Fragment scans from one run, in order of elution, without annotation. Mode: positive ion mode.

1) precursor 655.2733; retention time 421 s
655.2780, 39
653.4470, 11
637.2474, 13
577.2412, 20
494.2000, 12
475.2365, 11
371.1577, 19
368.2794, 16
367.2828, 37
345.1874, 12
313.2689, 11
312.2566, 31
311.2537, 100
105.0700, 11

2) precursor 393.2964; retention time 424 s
393.2972, 100
391.1986, 5
364.2748, 4
354.2522, 5
334.2787, 7
333.2768, 15
299.6790, 4
196.0134, 4
167.0390, 4
161.7973, 4
151.0408, 4
149.0904, 4
149.0558, 4
134.1367, 4

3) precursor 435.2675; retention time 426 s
433.2890, 16
399.3256, 14
369.2968, 13
368.2886, 25
367.2832, 100
330.8446, 13
301.2107, 20
278.8447, 17
267.1649, 16
207.2116, 13
186.9070, 13
145.1004, 13
122.0947, 14
107.0191, 13

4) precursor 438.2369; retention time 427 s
438.2383, 100
423.0617, 2
419.1899, 2
401.7475, 2
386.2308, 2
376.1321, 2
369.2915, 2
368.2833, 5
367.2791, 10
367.1809, 2
367.1084, 2
362.2891, 2
324.2316, 2
182.1252, 2

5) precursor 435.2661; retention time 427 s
435.2607, 56
433.2878, 100
414.3670, 47
368.2779, 82
367.2827, 97
365.1009, 46
297.1830, 47
275.1746, 46
195.1034, 46
187.0350, 53
184.0340, 55
172.9291, 48
135.0858, 47
93.0727, 60

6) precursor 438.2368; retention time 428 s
438.2380, 100
436.3093, 1
435.2808, 2
431.3547, 1
391.7064, 1
366.1519, 1
361.0475, 1
339.6632, 1
334.1144, 2
273.1085, 1
268.1548, 1
262.1239, 1
209.1197, 1
158.9619, 2

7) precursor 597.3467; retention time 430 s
597.3495, 17
595.3881, 14
563.3470, 5
429.2615, 6
422.8775, 6
313.1715, 8
312.2549, 16
311.2555, 100
295.1177, 5
263.1270, 6
259.1454, 5
197.1352, 5
187.1139, 5
121.0962, 6

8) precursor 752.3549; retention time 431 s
752.3492, 16
750.3569, 22
528.2113, 28
527.2227, 16
526.2177, 24
497.1971, 31
496.1886, 40
495.1916, 24
311.2526, 39
270.9959, 14
270.0107, 15
257.9952, 77
255.9973, 100
225.1464, 14

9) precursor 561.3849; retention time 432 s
561.3865, 100
558.2755, 2
543.3706, 4
528.3334, 2
440.1079, 2
431.3339, 2
362.2502, 3
361.2468, 12
350.2532, 2
311.2635, 3
267.0966, 2
212.1077, 3
210.1516, 4
205.1654, 3

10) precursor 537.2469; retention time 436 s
537.2479, 100
535.3191, 11
520.2458, 16
519.2360, 25
517.0089, 9
494.2695, 8
493.2560, 17
481.3318, 9
475.2484, 9
448.2449, 10
447.2520, 27
410.2912, 15
289.1886, 9
151.1486, 9

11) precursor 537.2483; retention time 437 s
537.2495, 100
535.3232, 12
520.2429, 9
519.2413, 9
494.2655, 18
493.2675, 10
481.3234, 10
475.2470, 11
450.1519, 9
448.2534, 13
447.2512, 20
405.2575, 12
243.1345, 9
173.0783, 9

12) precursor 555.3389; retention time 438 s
555.3398, 100
553.3640, 3
552.3528, 2
543.0828, 2
437.7560, 3
420.2552, 2
419.2516, 4
396.2237, 4
373.2060, 6
291.1105, 2
271.1483, 2
251.1338, 6
244.0943, 3
186.0979, 2

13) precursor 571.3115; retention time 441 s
571.3127, 100
569.3225, 13
555.3403, 9
367.8905, 8
360.1556, 9
342.1731, 8
328.1892, 9
317.0789, 10
311.1460, 9
242.9297, 11
212.1628, 11
157.0955, 8
155.1087, 9
101.0575, 8

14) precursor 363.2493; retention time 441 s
363.2504, 100
361.2368, 28
361.1118, 11
341.1908, 10
328.2686, 10
321.1712, 9
297.1788, 9
286.3188, 10
279.1573, 9
226.9525, 12
199.0315, 10
142.9865, 11
139.9989, 13
109.0650, 9

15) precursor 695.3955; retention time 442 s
695.3967, 100
521.3066, 5
519.2828, 2
503.2001, 2
441.2395, 2
440.2310, 8
439.2314, 22
353.2806, 2
319.1449, 2
293.1414, 2
279.1553, 4
272.0833, 2
265.1370, 4
136.9939, 2

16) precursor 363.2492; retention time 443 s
363.2510, 100
361.2707, 5
361.2318, 15
341.1783, 6
339.9567, 7
313.2454, 5
303.2299, 6
276.1560, 6
265.0514, 5
249.0163, 6
209.0492, 6
191.1152, 5
158.0648, 6
108.0903, 5

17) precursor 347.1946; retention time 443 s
347.1971, 100
328.2397, 9
300.0892, 10
299.1109, 9
249.9720, 9
245.1901, 8
175.1582, 8
175.1108, 11
164.1068, 15
159.0071, 7
151.0967, 13
141.0701, 8
130.0742, 9
114.0594, 9

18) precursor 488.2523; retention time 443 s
488.2539, 100
486.3307, 5
471.2534, 5
470.2440, 6
462.1642, 5
439.0898, 5
332.1709, 4
320.1677, 7
309.6663, 5
309.2322, 5
300.1685, 5
279.1930, 5
206.9997, 4
188.1498, 4

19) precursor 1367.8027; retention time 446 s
1367.7883, 20
753.3387, 4
708.4111, 4
697.4025, 15
696.4008, 49
696.3009, 4
695.3969, 100
691.2474, 4
628.1794, 5
441.2233, 4
407.1507, 4
406.1954, 4
226.9531, 4
155.1012, 4

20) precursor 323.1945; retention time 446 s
323.1976, 100
321.2383, 22
300.0684, 5
294.3044, 6
294.2774, 9
277.2252, 7
275.0721, 6
230.2570, 6
214.9548, 7
165.1639, 7
125.0950, 6
117.0718, 5
115.0990, 8
95.0822, 6

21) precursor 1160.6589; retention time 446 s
698.3841, 6
697.3987, 7
696.3992, 44
695.3945, 100
493.3223, 4
491.2536, 4
490.2592, 9
490.2332, 6
488.2489, 18
382.2786, 4
374.2160, 4
343.0792, 4
273.1741, 4
165.1281, 4

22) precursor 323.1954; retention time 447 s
323.1958, 100
321.2395, 28
285.1700, 10
280.2326, 8
277.1129, 11
275.1998, 9
267.1643, 7
263.1142, 8
261.2258, 7
249.1830, 7
230.0942, 13
218.0886, 9
141.0489, 8
109.1025, 8

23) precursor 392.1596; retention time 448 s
392.1606, 100
357.1847, 3
356.1841, 7
335.2054, 4
334.2001, 15
323.1925, 1
315.1559, 1
311.2576, 1
285.1758, 2
267.1648, 1
222.1540, 2
221.1535, 9
164.0828, 1
137.0594, 1

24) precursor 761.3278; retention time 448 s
495.3704, 2
395.1600, 5
394.1579, 30
393.1638, 18
392.1606, 100
356.1847, 7
335.2039, 4
334.2011, 22
267.1606, 3
222.1588, 4
221.1538, 17

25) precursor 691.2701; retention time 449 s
691.2711, 89
689.4359, 16
661.2609, 10
645.2364, 19
618.2354, 14
617.2202, 15
595.2519, 11
557.2184, 15
517.2248, 19
394.1603, 31
393.1599, 27
392.1603, 100
334.1967, 20
221.1531, 13

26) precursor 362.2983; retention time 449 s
362.3027, 100
360.2462, 10
351.7111, 6
342.1779, 8
328.2643, 9
328.1820, 6
301.1483, 7
293.2066, 9
283.1358, 8
248.1753, 7
226.9510, 9
212.2439, 7
183.0202, 7
141.0322, 6

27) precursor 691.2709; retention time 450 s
691.2739, 100
689.5298, 15
673.2975, 24
673.2586, 17
661.2578, 40
645.2379, 31
517.2280, 16
395.1641, 15
394.1614, 24
393.1606, 23
392.1590, 82
334.1982, 24
323.1931, 16
221.1538, 27

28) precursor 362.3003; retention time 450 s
362.3024, 100
360.2533, 9
344.2598, 6
328.2676, 9
321.2374, 7
319.1672, 10
319.0168, 5
301.1441, 10
299.1348, 8
287.2387, 6
284.1338, 6
283.1337, 10
229.2184, 10
193.0875, 8

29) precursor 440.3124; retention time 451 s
440.3130, 100
437.3094, 10
437.2319, 17
423.2990, 9
422.2967, 10
411.2369, 8
311.1850, 34
310.1773, 99
298.1808, 22
285.1613, 11
284.1639, 8
281.1773, 10
233.2018, 8
127.0772, 8

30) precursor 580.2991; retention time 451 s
580.3018, 100
577.2884, 9
550.2676, 12
548.2702, 13
512.2878, 9
495.3730, 39
327.2003, 9
307.1147, 11
303.1827, 13
285.1759, 9
273.1785, 19
268.1639, 13
267.1654, 29
186.0527, 12

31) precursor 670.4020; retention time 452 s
670.4020, 100
667.4079, 4
611.3868, 7
610.3806, 15
483.2878, 3
369.2210, 2
368.2174, 4
346.2331, 3
335.1541, 3
273.1810, 3
271.1630, 6
197.1267, 3
172.0847, 3
164.1072, 11

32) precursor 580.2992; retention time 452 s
580.2990, 100
562.4260, 7
550.2728, 8
512.3002, 7
512.2496, 6
511.7767, 7
466.3149, 6
376.2207, 6
278.2069, 13
276.1063, 8
218.1177, 7
165.0616, 6
164.0729, 11
156.9458, 6

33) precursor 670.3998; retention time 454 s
670.4039, 100
668.3990, 5
667.4119, 4
611.3904, 12
610.3824, 23
588.4103, 7
578.2439, 5
379.2961, 5
368.2200, 12
335.1577, 5
271.1659, 12
164.1082, 12
149.0832, 6
48.9510, 4

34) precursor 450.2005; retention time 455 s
450.2007, 100
448.3040, 5
447.2965, 4
414.2245, 15
400.2051, 5
393.2483, 4
392.2420, 8
337.3711, 4
250.1049, 6
167.0417, 4
164.1171, 4
159.0799, 4
153.0656, 4
135.0470, 6

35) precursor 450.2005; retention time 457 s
450.2016, 100
448.2968, 1
447.2766, 2
415.2308, 2
414.2267, 5
400.2087, 2
393.2485, 2
392.2449, 3
360.2172, 2
279.1928, 1
250.1052, 3
222.0773, 1
191.0939, 1
137.0607, 3

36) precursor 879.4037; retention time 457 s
454.2943, 4
453.2008, 7
452.1989, 30
451.2036, 26
450.2013, 100
415.2254, 8
414.2262, 18
400.2106, 4
393.2530, 9
392.2337, 6
360.2179, 4
279.1983, 5
250.1067, 14
247.1707, 7

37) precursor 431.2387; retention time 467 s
431.2411, 100
429.3128, 10
429.1750, 10
428.3114, 5
416.2734, 6
387.1976, 6
344.2012, 27
321.1463, 5
264.1061, 5
227.1060, 7
226.9471, 13
202.0812, 5
171.0168, 5
151.0752, 5

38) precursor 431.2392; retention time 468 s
431.2404, 100
429.3183, 8
429.1704, 9
429.1006, 5
428.3110, 9
358.1828, 5
345.2012, 8
344.1925, 11
258.1211, 5
249.0822, 6
235.1236, 5
226.9517, 7
175.1529, 5
122.0639, 5

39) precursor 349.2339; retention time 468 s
349.2341, 100
347.2621, 9
347.2130, 4
331.2610, 5
311.2021, 4
309.1541, 6
283.1183, 5
263.2754, 5
221.1439, 5
219.0711, 6
165.1102, 4
165.0003, 4
152.9966, 5
139.0069, 4

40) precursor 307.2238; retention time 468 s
307.2240, 100
305.1560, 35
305.1227, 7
286.0426, 7
264.1610, 7
261.1837, 8
241.1183, 15
230.9673, 7
224.1731, 7
223.0957, 9
204.1176, 8
189.1612, 8
179.1288, 10
121.1005, 9

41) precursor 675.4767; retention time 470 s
673.4456, 11
630.2161, 11
477.3603, 12
404.9208, 12
403.3004, 11
351.2486, 11
350.2383, 34
349.2328, 100
307.2277, 11
278.2202, 11
188.1006, 13
178.0675, 13
127.1153, 11
111.1177, 11

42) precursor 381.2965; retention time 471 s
381.2983, 100
354.1899, 7
313.0374, 7
307.2207, 24
304.2725, 7
281.2292, 7
279.1537, 7
268.0601, 8
251.0081, 7
215.1736, 7
211.1087, 8
209.1296, 7
173.1279, 6
123.0620, 7

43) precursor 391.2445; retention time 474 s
391.2454, 100
389.2770, 12
371.2226, 8
359.1928, 8
307.2158, 8
265.9689, 9
235.1112, 9
206.0270, 10
195.1226, 9
189.0817, 9
156.9806, 8
149.0271, 11
123.0443, 8
122.0682, 8

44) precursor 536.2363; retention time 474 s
536.2358, 100
478.3065, 10
276.1224, 12
273.1845, 15
249.1009, 9
245.1837, 13
234.0717, 9
179.9608, 9
179.0755, 9
161.0639, 10
149.0684, 11
137.0601, 9
119.0900, 9
111.0463, 10

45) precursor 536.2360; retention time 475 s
536.2397, 100
488.8520, 10
476.2018, 16
440.2318, 12
418.2628, 12
405.3255, 10
279.2370, 12
219.1035, 10
215.1679, 10
176.0787, 12
164.1042, 11
163.0783, 10
157.1054, 11
137.0591, 10

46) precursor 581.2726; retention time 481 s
581.2731, 100
579.3502, 13
554.2919, 19
546.2738, 10
536.0834, 10
520.2371, 11
469.2118, 10
421.1912, 11
378.9083, 11
311.1704, 11
296.1887, 14
276.1096, 12
273.1445, 11
269.1398, 11

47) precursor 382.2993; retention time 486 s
382.3029, 100
362.2627, 19
340.2028, 18
335.1575, 22
319.1131, 21
304.2603, 20
282.1448, 18
281.0894, 20
277.1526, 18
227.0821, 23
201.0387, 19
158.0999, 18
156.0595, 19
146.9886, 18

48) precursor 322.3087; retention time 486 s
322.3089, 100
320.2256, 39
319.1872, 62
304.2164, 38
281.2977, 37
281.1460, 39
279.2304, 39
226.0484, 36
225.0202, 38
212.1975, 38
168.0798, 37
151.1167, 36
137.1313, 44
95.0881, 36

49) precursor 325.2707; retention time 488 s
325.2702, 100
309.2827, 9
294.2784, 12
286.3177, 6
285.2739, 8
283.1550, 6
281.2823, 19
279.2303, 6
263.2766, 6
235.2334, 6
219.1388, 7
171.7923, 6
166.1681, 6
95.0923, 6

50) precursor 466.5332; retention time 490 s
466.5318, 100
464.3114, 11
464.1577, 8
463.2950, 15
460.4283, 9
423.3239, 14
365.2723, 11
325.2032, 9
311.7218, 8
287.1476, 8
253.1566, 9
242.2816, 13
228.0185, 9
221.1379, 9

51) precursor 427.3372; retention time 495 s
427.3386, 100
425.2834, 4
424.7704, 3
422.0102, 3
416.2651, 3
387.1779, 3
349.3004, 4
349.2548, 3
311.2899, 4
281.2494, 3
201.0808, 3
169.1213, 4
141.0677, 3
138.1049, 4

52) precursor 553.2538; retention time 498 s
553.2564, 100
551.3539, 20
538.0118, 7
518.9881, 7
487.4276, 7
485.3669, 8
419.1747, 9
414.8331, 7
406.3000, 7
254.1492, 7
242.0651, 8
241.0968, 7
222.1485, 8
198.9867, 7

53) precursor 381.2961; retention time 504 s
381.2965, 100
378.3588, 6
363.3108, 9
357.0126, 6
351.2897, 7
338.1617, 7
338.1136, 6
295.1589, 6
233.9320, 6
181.0600, 7
168.0386, 6
159.9698, 6
158.9645, 6
114.0552, 6

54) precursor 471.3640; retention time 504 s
471.3637, 100
468.5443, 19
453.3162, 8
451.3479, 8
441.3408, 8
441.2530, 8
381.0658, 9
283.1654, 8
275.1780, 10
266.0991, 8
259.1263, 8
169.1058, 10
147.1165, 8
128.9508, 7

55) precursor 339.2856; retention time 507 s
339.2865, 100
337.2433, 7
337.1007, 6
313.6791, 7
286.2824, 7
285.2793, 7
278.1841, 10
272.9508, 7
257.1087, 8
239.1325, 9
179.1450, 7
128.1070, 9
120.9846, 7

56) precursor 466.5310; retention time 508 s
466.5327, 100
464.3618, 9
463.2816, 15
463.2516, 9
439.2401, 10
418.8314, 9
394.1960, 9
280.1758, 12
268.0473, 9
253.1191, 10
243.1656, 9
213.0915, 9
184.8828, 9
129.9880, 12

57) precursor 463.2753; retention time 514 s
461.3319, 100
445.3651, 56
444.3809, 70
393.2083, 56
377.7624, 61
338.2559, 57
337.1440, 53
294.2770, 53
251.2005, 59
214.2520, 54
199.1128, 57
172.0663, 68
165.0871, 77
95.0899, 53

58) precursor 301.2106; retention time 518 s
301.2110, 100
299.1248, 10
276.2568, 12
267.2139, 9
261.2644, 8
258.2506, 41
257.2474, 31
257.1917, 9
243.9453, 7
232.9012, 9
229.2346, 7
215.0601, 8
134.9633, 8
127.1469, 8

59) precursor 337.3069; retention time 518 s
337.3073, 100
335.2282, 9
331.2162, 7
313.2030, 20
297.3185, 11
295.1932, 11
294.2310, 13
294.1921, 7
285.7265, 7
285.2154, 8
276.8412, 7
276.2237, 14
239.2433, 7
135.1182, 7

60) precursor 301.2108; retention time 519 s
301.2122, 100
276.2532, 7
259.2549, 10
258.2507, 64
257.2463, 25
256.2381, 9
255.1243, 7
240.2413, 9
168.1470, 6
139.1172, 8
124.1219, 9
111.1157, 7
101.0575, 7
94.0739, 7

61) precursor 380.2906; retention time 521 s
380.2910, 100
370.1652, 2
338.3154, 2
337.3071, 5
334.2852, 2
332.2143, 2
313.2082, 2
302.2185, 5
301.2137, 6
295.1964, 7
225.9615, 2
156.0917, 2
141.1622, 2
109.1045, 2

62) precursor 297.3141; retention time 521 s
295.1961, 5
275.2588, 11
259.2542, 6
258.2491, 12
257.2475, 100
240.2393, 7
239.2365, 22
219.2096, 7
215.2029, 4
192.0738, 4
165.1690, 4
158.9593, 5
131.1204, 4
125.1357, 5

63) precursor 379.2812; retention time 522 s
379.2831, 100
377.2675, 3
376.7845, 4
376.2585, 6
353.6957, 4
322.8531, 3
302.2137, 3
301.2086, 9
295.1141, 3
195.1311, 3
157.1004, 4
121.0720, 6
111.0044, 3
105.0781, 3

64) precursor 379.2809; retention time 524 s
379.2807, 100
377.1402, 5
369.2585, 4
336.2715, 3
335.2943, 3
319.2232, 3
313.2045, 6
282.1514, 3
228.9814, 4
195.1187, 3
149.0249, 3
145.0981, 3
142.1667, 3
102.0161, 5

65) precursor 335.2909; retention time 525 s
335.2925, 100
333.2540, 6
294.2432, 5
291.1990, 6
269.1596, 6
266.9731, 7
262.0499, 6
255.0829, 7
226.0904, 7
205.1997, 6
184.0259, 5
162.9641, 8
160.0856, 8
129.9857, 5

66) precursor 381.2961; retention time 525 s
381.2966, 100
379.2859, 52
379.2264, 7
367.2725, 7
363.2368, 8
341.3931, 8
333.2419, 9
319.2872, 7
301.2178, 8
294.2090, 7
281.3029, 8
142.9985, 6
123.1195, 8
123.0908, 6

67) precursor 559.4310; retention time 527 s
559.4308, 100
492.1447, 7
459.2762, 6
424.8811, 6
420.1724, 7
313.1819, 6
290.9204, 8
288.9312, 9
277.1524, 6
263.0946, 6
245.0717, 6
227.9675, 7
191.1785, 7
115.0542, 7

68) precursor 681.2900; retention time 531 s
681.2897, 100
665.2692, 10
664.2893, 13
663.2811, 26
590.2479, 18
589.2496, 17
580.2668, 10
563.2693, 16
517.2196, 18
493.2667, 10
481.2145, 9
479.2070, 17
399.3414, 9
395.3080, 12

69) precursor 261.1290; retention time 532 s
261.1314, 100
259.2819, 5
259.2276, 5
259.1584, 8
259.1273, 9
259.0803, 13
204.9603, 6
201.0838, 5
177.0944, 6

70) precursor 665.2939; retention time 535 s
665.2965, 100
663.4472, 11
662.4598, 10
648.2836, 18
647.2828, 19
602.2582, 9
601.2501, 22
575.2635, 8
574.2479, 25
573.2460, 12
490.2480, 11
281.2227, 8
271.1189, 9
149.0710, 8

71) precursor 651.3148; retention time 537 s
651.3168, 100
592.3058, 16
591.2943, 26
590.2819, 27
589.2768, 45
575.2995, 7
563.2834, 7
562.2941, 17
561.2821, 47
515.2449, 9
473.2224, 8
461.2384, 10
351.1554, 6
173.0941, 6

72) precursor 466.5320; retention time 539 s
466.5360, 100
464.3122, 9
463.7876, 8
463.3547, 7
435.3987, 7
422.3132, 8
402.2146, 8
327.9263, 7
274.9932, 7
266.0440, 13
265.9698, 6
258.8957, 8
244.0603, 9
205.0914, 9

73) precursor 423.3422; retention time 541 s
423.3435, 100
421.2967, 14
421.2206, 8
420.2459, 8
408.3766, 8
375.2834, 8
372.1784, 9
340.1329, 8
288.9217, 20
260.1174, 8
220.9458, 8
216.9232, 7
189.1202, 8
127.0391, 8

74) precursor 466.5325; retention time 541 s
466.5350, 100
463.7832, 5
463.3972, 5
463.2173, 5
428.3631, 6
416.3829, 7
389.2092, 5
301.1693, 5
271.2697, 6
259.9406, 7
257.8558, 6
210.1216, 7
141.1268, 5
120.0843, 6

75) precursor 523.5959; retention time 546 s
523.5958, 100
521.3359, 17
482.3529, 15
467.2486, 14
389.0681, 15
320.8648, 16
301.2248, 15
271.3224, 14
270.3162, 32
265.9629, 14
213.1381, 14
184.8875, 20
165.1641, 14
140.9638, 20

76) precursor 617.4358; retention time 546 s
617.4442, 100
614.3351, 9
527.4422, 7
512.7233, 8
412.9424, 7
362.2421, 7
361.2382, 16
347.0761, 7
323.1540, 7
320.1023, 7
281.2430, 8
279.1938, 6
224.0750, 9
194.0846, 7

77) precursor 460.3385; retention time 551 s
460.3411, 100
458.3383, 6
458.2417, 5
457.2651, 6
444.2510, 5
393.2142, 5
389.2914, 6
385.2390, 9
210.1152, 5
207.1427, 6
204.1176, 6
199.1269, 6
189.1201, 6
81.9934, 5

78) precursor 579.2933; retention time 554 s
579.2939, 100
576.3785, 12
562.2849, 25
561.2817, 30
551.3002, 8
533.2628, 8
523.2970, 11
463.2050, 11
462.2437, 11
461.2317, 24
460.2310, 16
264.9313, 8
215.1736, 8
193.0902, 8

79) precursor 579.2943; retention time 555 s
579.2969, 100
562.2863, 18
561.2850, 40
551.2621, 4
546.2739, 6
533.2564, 8
490.2397, 5
474.2494, 4
473.2274, 8
463.2126, 5
462.2348, 6
461.2281, 11
460.2214, 7
239.1537, 4

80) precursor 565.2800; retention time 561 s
565.2823, 100
563.2906, 7
538.2746, 10
537.2837, 11
509.2543, 11
477.2346, 13
463.2200, 11
438.2271, 8
435.1825, 7
362.9212, 11
308.9103, 7
254.0350, 7
226.9482, 10
158.9618, 7

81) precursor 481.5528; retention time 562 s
481.5482, 100
479.3401, 57
479.3029, 43
478.5355, 37
458.3598, 39
457.3080, 42
441.3322, 50
292.1609, 36
277.9051, 37
265.9724, 42
257.3160, 47
229.0928, 38
188.1144, 37
166.0425, 38

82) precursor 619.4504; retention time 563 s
619.4525, 100
616.3594, 12
493.1224, 17
481.2607, 10
467.0808, 10
465.1570, 21
464.1486, 17
463.1402, 21
363.2501, 22
347.1874, 10
345.2395, 10
330.7363, 11
171.0291, 9
167.0675, 9

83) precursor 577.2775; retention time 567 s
577.2798, 100
575.3748, 7
562.2922, 8
561.2856, 10
550.2899, 12
549.2849, 27
532.2426, 8
522.2542, 10
521.2876, 12
521.2462, 10
503.2426, 11
461.1948, 8
447.2182, 11
433.2017, 10

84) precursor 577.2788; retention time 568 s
577.2806, 100
575.4207, 7
562.2844, 9
561.2858, 18
550.2921, 9
549.2842, 27
532.2368, 8
522.2853, 8
521.2603, 11
475.2170, 9
449.2280, 6
447.2117, 17
433.2062, 15
421.2389, 7

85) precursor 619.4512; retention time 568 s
619.4568, 100
617.4451, 26
545.2799, 9
527.3055, 8
364.2549, 12
363.2493, 16
361.2636, 9
311.2097, 9
279.1927, 39
276.1432, 9
259.9473, 8
232.1276, 9
226.9533, 13
144.0788, 10

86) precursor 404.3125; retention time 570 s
404.3133, 100
402.3430, 31
402.2612, 22
401.3406, 31
385.3060, 5
339.2933, 4
336.9548, 4
243.2124, 4
214.0749, 4
201.1630, 4
197.1357, 4
178.1349, 4
135.1230, 4
91.0506, 4

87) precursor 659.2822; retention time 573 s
659.2839, 100
657.3642, 3
642.2762, 4
641.2714, 7
628.2629, 5
627.2558, 7
620.2870, 3
619.2898, 3
601.2678, 4
600.2710, 8
599.2632, 12
585.2490, 4
583.2630, 5
537.2280, 3

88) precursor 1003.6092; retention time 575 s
923.0317, 3
662.2970, 3
661.2892, 14
660.2884, 53
659.6921, 3
659.2821, 100
657.3939, 3
627.2573, 4
599.2522, 5
503.2628, 3
443.0022, 4
270.1663, 3
243.9359, 3
164.0457, 3

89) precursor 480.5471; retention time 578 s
480.5502, 100
478.5615, 7
478.3992, 14
478.3446, 32
478.2277, 6
476.3566, 7
433.2664, 7
399.2222, 7
330.8699, 7
323.3148, 7
289.1850, 8
254.2952, 7
227.1299, 9
179.1742, 7

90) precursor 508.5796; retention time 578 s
508.5796, 100
506.5674, 7
445.7920, 8
319.2302, 7
312.1263, 9
269.1301, 8
253.8859, 7
249.0885, 8
243.1159, 8
227.2019, 8
226.9740, 7
209.1211, 8
202.0642, 7
191.1895, 8

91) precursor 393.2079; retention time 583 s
393.2085, 100
391.1778, 7
390.2271, 8
333.2784, 7
313.2844, 9
313.1664, 5
229.1593, 7
217.8888, 12
202.8034, 8
160.9884, 9
159.1001, 10
158.9620, 8

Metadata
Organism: Cyanobacteria
MS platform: maXis
Preparation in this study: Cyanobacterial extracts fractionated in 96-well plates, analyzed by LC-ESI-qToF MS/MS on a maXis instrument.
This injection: method: LC-ESI-qToF MS/MS, maXis
Dataset: Cyanobacteria
Accession: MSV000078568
